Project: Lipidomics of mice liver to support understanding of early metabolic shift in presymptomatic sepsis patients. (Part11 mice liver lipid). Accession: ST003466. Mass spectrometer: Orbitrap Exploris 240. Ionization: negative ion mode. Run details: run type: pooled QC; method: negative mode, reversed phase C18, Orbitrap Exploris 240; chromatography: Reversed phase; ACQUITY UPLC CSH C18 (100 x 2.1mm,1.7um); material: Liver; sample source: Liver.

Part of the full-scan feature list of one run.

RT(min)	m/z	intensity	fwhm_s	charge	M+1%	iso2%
6.56	724.144	1.9e6	9	-	-	-
6.56	756.174	1.8e6	9	-	-	-
6.57	797.165	8.3e6	11	-	-	-
6.57	594.074	2.7e6	8	-	-	-
6.59	828.095	6.8e6	3	1	58	49
6.62	546.189	2.2e6	6	-	-	-
6.64	591.329	2.2e6	7	1	32	9
6.65	206.973	7.3e6	29	-	-	-
6.65	548.186	1.9e6	6	1	35	37
6.74	939.161	7.3e6	6	1	80	76
6.74	747.565	4.1e6	7	1	52	13
6.74	313.078	2.0e6	12	1	23	14
6.75	817.157	1.0e7	6	1	75	64
6.75	727.108	5.4e6	6	1	67	58
6.75	877.214	2.9e6	10	1	76	68
6.76	239.060	2.7e6	14	-	-	-
6.77	850.560	7.8e7	8	1	53	17
6.78	980.517	2.2e6	12	1	56	23
6.78	223.028	1.9e6	14	-	-	-
6.80	738.507	4.4e6	8	1	45	14
6.81	918.547	4.1e6	12	1	57	17
6.84	893.155	2.0e7	9	1	81	73
6.84	803.105	6.5e6	8	1	75	69
6.88	1007.148	2.1e6	7	1	88	87
7.00	876.575	1.3e7	10	1	54	18
7.01	834.528	5.5e6	8	1	51	19
7.14	887.193	1.2e7	7	1	74	57
7.16	776.544	4.3e6	8	1	42	12
7.22	817.158	2.5e6	8	1	76	66
7.25	885.549	4.9e7	8	1	53	16
7.25	223.028	2.2e6	11	-	-	-
7.27	297.047	1.8e6	8	-	-	-
7.29	826.560	5.6e7	10	1	50	15
7.29	765.517	2.4e6	9	-	-	-
7.32	762.508	7.2e7	9	1	50	15
7.32	803.196	2.1e6	11	1	77	60
7.35	894.547	2.1e6	14	1	51	16
7.36	830.494	2.3e6	12	1	47	16
7.47	869.165	8.8e6	6	1	82	96
7.47	903.152	4.2e6	6	1	80	60
